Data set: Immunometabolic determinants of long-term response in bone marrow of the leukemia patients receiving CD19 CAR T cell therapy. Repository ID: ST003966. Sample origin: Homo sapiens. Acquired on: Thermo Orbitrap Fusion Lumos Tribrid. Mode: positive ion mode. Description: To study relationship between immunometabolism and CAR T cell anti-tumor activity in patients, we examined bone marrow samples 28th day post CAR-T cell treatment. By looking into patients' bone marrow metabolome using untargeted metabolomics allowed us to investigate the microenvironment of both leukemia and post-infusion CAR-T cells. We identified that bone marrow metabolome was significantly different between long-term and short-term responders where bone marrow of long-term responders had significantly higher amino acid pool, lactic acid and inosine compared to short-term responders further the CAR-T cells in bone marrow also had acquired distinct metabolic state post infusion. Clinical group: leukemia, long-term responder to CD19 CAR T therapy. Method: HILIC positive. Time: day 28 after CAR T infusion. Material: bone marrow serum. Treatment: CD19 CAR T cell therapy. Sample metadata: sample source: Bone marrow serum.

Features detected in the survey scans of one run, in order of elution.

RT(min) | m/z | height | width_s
6.25 | 267.1339 | 1.9e5 | 4
6.25 | 490.2813 | 1.8e5 | 18
6.26 | 299.1392 | 5.6e5 | 6
6.26 | 157.9746 | 2.5e5 | 11
6.26 | 139.9879 | 2.2e5 | 12
6.26 | 99.0665 | 1.8e5 | 4
6.27 | 134.1175 | 1.1e6 | 4
6.27 | 156.9840 | 3.2e5 | 12
6.27 | 88.0505 | 2.7e5 | 6
6.27 | 255.0976 | 2.2e5 | 4
6.27 | 112.0505 | 2.0e5 | 4
6.28 | 199.0012 | 1.2e6 | 11
6.28 | 245.0996 | 5.7e5 | 4
6.28 | 223.1177 | 4.1e5 | 6
6.28 | 85.0284 | 3.6e5 | 4
6.28 | 209.1172 | 2.5e5 | 2
6.29 | 414.3003 | 1.0e6 | 5
6.29 | 105.0658 | 3.9e5 | 3
6.29 | 432.3107 | 3.2e5 | 5
6.29 | 454.2927 | 3.1e5 | 3
6.29 | 446.2595 | 2.8e5 | 5
6.30 | 106.0865 | 1.4e6 | 5
6.31 | 89.0709 | 4.1e5 | 9
6.31 | 142.0861 | 2.1e5 | 2
6.32 | 245.0769 | 1.9e6 | 3
6.32 | 83.0603 | 8.8e5 | 2
6.32 | 209.0557 | 8.0e5 | 3
6.32 | 399.2507 | 5.1e5 | 44
6.32 | 402.2343 | 4.8e5 | 5
6.32 | 155.0451 | 3.1e5 | 3
6.33 | 362.0888 | 1.4e6 | 4
6.33 | 245.9827 | 9.5e5 | 4
6.33 | 105.0658 | 9.4e5 | 4
6.33 | 124.0869 | 8.6e5 | 5
6.33 | 89.0345 | 6.1e5 | 6
6.33 | 278.1387 | 5.9e5 | 41
6.33 | 264.2687 | 5.2e5 | 3
6.33 | 412.2847 | 4.3e5 | 5
6.33 | 87.0553 | 4.0e5 | 8
6.33 | 211.1441 | 3.6e5 | 14
6.33 | 139.1230 | 3.6e5 | 25
6.33 | 377.1664 | 3.6e5 | 43
6.33 | 283.0327 | 2.9e5 | 3
6.33 | 289.0409 | 2.9e5 | 4
6.33 | 308.2797 | 2.9e5 | 42
6.33 | 466.3160 | 2.8e5 | 5
6.33 | 430.2952 | 2.7e5 | 5
6.33 | 165.9829 | 2.7e5 | 4
6.33 | 335.2793 | 2.4e5 | 44
6.33 | 116.0818 | 2.3e5 | 15
6.33 | 267.9646 | 2.1e5 | 5
6.33 | 179.0452 | 2.0e5 | 3
6.34 | 380.2560 | 1.2e6 | 3
6.34 | 115.0866 | 8.4e5 | 4
6.34 | 358.2072 | 6.0e5 | 5
6.34 | 142.0862 | 4.7e5 | 3
6.34 | 144.0655 | 2.7e5 | 5
6.34 | 339.1330 | 2.4e5 | 4
6.34 | 488.2981 | 2.2e5 | 5
6.34 | 156.1131 | 2.1e5 | 32
6.34 | 202.1802 | 1.7e5 | 30
6.35 | 126.1364 | 5.0e5 | 13
6.35 | 129.1022 | 4.5e5 | 3
6.35 | 111.0553 | 1.8e5 | 21
6.36 | 89.0709 | 5.8e5 | 6
6.36 | 88.0757 | 5.4e5 | 19
6.36 | 291.2532 | 3.6e5 | 44
6.36 | 382.2716 | 2.4e5 | 4
6.36 | 83.0603 | 8.7e5 | 3
6.36 | 314.1811 | 4.9e5 | 5
6.36 | 197.1284 | 4.4e5 | 13
6.36 | 207.1240 | 3.7e5 | 13
6.36 | 114.0662 | 3.2e5 | 31
6.36 | 204.0866 | 3.1e5 | 9
6.36 | 86.0600 | 3.0e5 | 5
6.36 | 297.1542 | 2.7e5 | 6
6.36 | 160.0968 | 2.3e5 | 5
6.37 | 244.0793 | 9.4e5 | 8
6.37 | 246.1086 | 3.5e5 | 3
6.38 | 206.1400 | 5.1e5 | 13
6.38 | 80.9478 | 1.7e5 | 15
6.39 | 125.1073 | 9.5e5 | 12
6.39 | 378.2403 | 5.3e5 | 4
6.39 | 296.1494 | 5.0e5 | 4
6.39 | 225.1599 | 1.9e5 | 18
6.39 | 262.2531 | 1.8e5 | 4
6.39 | 178.2903 | 1.8e5 | 4
6.40 | 74.0600 | 2.4e5 | 49
6.40 | 352.3057 | 2.3e5 | 24
6.40 | 165.1134 | 2.1e5 | 15
6.41 | 89.0345 | 1.4e6 | 5
6.41 | 191.0850 | 9.3e5 | 5
6.41 | 124.0869 | 8.1e5 | 5
6.41 | 444.3796 | 2.9e5 | 19
6.41 | 158.0125 | 2.5e5 | 25
6.42 | 200.0230 | 2.7e5 | 14
6.44 | 97.0760 | 3.3e5 | 21
6.44 | 76.0757 | 3.2e5 | 3
6.44 | 162.9070 | 2.4e5 | 8
6.45 | 140.0019 | 1.5e6 | 7
6.45 | 181.0285 | 9.4e5 | 16
6.45 | 124.0869 | 7.0e5 | 4
6.45 | 152.0706 | 4.4e5 | 12
6.45 | 101.0709 | 3.6e5 | 19
6.45 | 142.0863 | 3.6e5 | 5
6.45 | 217.1048 | 2.6e5 | 6
6.45 | 533.2547 | 2.3e5 | 26
6.45 | 537.8789 | 2.0e5 | 14
6.45 | 253.1046 | 1.9e5 | 22
6.47 | 104.0816 | 6.2e5 | 2
6.47 | 242.1001 | 6.0e5 | 3
6.47 | 296.1495 | 5.1e5 | 3
6.47 | 200.9966 | 4.8e5 | 12
6.47 | 229.0039 | 2.0e5 | 22
6.48 | 246.0908 | 1.4e6 | 4
6.48 | 199.0012 | 1.2e6 | 13
6.48 | 119.0685 | 1.2e6 | 2
6.48 | 125.1073 | 9.6e5 | 10
6.48 | 252.0197 | 8.4e5 | 24
6.48 | 163.0536 | 7.5e5 | 9
6.48 | 279.0934 | 5.9e5 | 9
6.48 | 167.0947 | 4.8e5 | 4
6.48 | 362.1512 | 4.8e5 | 19
6.48 | 210.0502 | 4.1e5 | 6
6.48 | 211.0534 | 3.7e5 | 4
6.48 | 157.9746 | 3.2e5 | 12
6.48 | 305.2688 | 2.6e5 | 15
6.48 | 352.2247 | 2.3e5 | 3
6.48 | 268.0727 | 2.1e5 | 4
6.48 | 186.9932 | 1.9e5 | 11
6.49 | 200.1281 | 1.1e6 | 5
6.49 | 336.0488 | 6.4e5 | 6
6.49 | 370.1154 | 4.3e5 | 5
6.49 | 220.1181 | 4.1e5 | 4
6.49 | 388.0884 | 2.2e5 | 4
6.49 | 369.1122 | 2.2e5 | 5
6.49 | 204.0198 | 1.8e5 | 13
6.50 | 221.0922 | 1.2e6 | 16
6.50 | 335.0456 | 5.0e5 | 6
6.50 | 265.0577 | 2.9e5 | 6
6.50 | 371.1187 | 2.7e5 | 5
6.51 | 132.0807 | 1.3e6 | 2
6.51 | 276.1806 | 1.2e6 | 4
6.51 | 131.0491 | 8.6e5 | 4
6.51 | 150.0631 | 8.4e5 | 5
6.51 | 149.0597 | 8.1e5 | 5
6.51 | 132.0524 | 7.8e5 | 5
6.51 | 108.0524 | 6.7e5 | 5
6.51 | 92.0575 | 6.6e5 | 5
6.51 | 143.0729 | 6.0e5 | 4
6.51 | 178.2896 | 3.1e5 | 5
6.51 | 160.0756 | 2.9e5 | 4
6.51 | 337.1427 | 2.8e5 | 9
6.51 | 102.0463 | 2.8e5 | 4
6.51 | 168.0863 | 2.8e5 | 6
6.51 | 253.1284 | 2.5e5 | 6
6.51 | 282.0271 | 2.3e5 | 6
6.51 | 408.1800 | 2.3e5 | 7
6.51 | 275.1101 | 2.2e5 | 6
6.51 | 409.1263 | 2.0e5 | 5
6.52 | 91.0542 | 1.1e6 | 5
6.52 | 409.1868 | 8.6e5 | 3
6.52 | 107.0491 | 7.5e5 | 5
6.52 | 117.0573 | 5.1e5 | 4
6.52 | 115.0541 | 3.9e5 | 3
6.52 | 142.0651 | 3.5e5 | 4
6.52 | 175.0866 | 2.3e5 | 8
6.52 | 283.0305 | 2.3e5 | 5
6.52 | 431.1683 | 2.0e5 | 3
6.52 | 105.0698 | 1.9e5 | 5
6.52 | 348.9867 | 1.9e5 | 3
6.52 | 447.1341 | 1.9e5 | 2
6.52 | 408.1227 | 1.8e5 | 3
6.52 | 259.0494 | 1.7e5 | 5
6.53 | 218.0924 | 1.9e6 | 5
6.53 | 243.0531 | 1.7e6 | 5
6.53 | 170.0599 | 1.2e6 | 4
6.53 | 249.0611 | 8.5e5 | 5
6.53 | 130.0651 | 7.9e5 | 3
6.53 | 308.1476 | 4.1e5 | 3
6.53 | 307.1443 | 3.6e5 | 3
6.53 | 206.0946 | 3.5e5 | 4
6.53 | 264.0545 | 2.3e5 | 7
6.53 | 374.0564 | 1.9e5 | 4
6.54 | 145.0760 | 8.4e5 | 4
6.54 | 157.0760 | 3.8e5 | 4
6.54 | 219.0764 | 3.1e5 | 3
6.54 | 158.0838 | 1.9e5 | 3
6.54 | 169.0967 | 1.8e5 | 8
6.54 | 121.0648 | 1.7e5 | 7
6.55 | 94.0650 | 1.9e5 | 9
6.55 | 210.0737 | 1.9e5 | 3
6.56 | 256.1907 | 3.8e5 | 4
6.56 | 301.0615 | 3.1e5 | 5
6.57 | 202.1186 | 1.3e6 | 8
6.57 | 140.0019 | 1.2e6 | 6
6.57 | 139.0502 | 8.9e5 | 3
6.57 | 230.1864 | 2.7e5 | 3
6.57 | 269.0995 | 1.7e5 | 42
6.58 | 225.0847 | 4.4e5 | 3
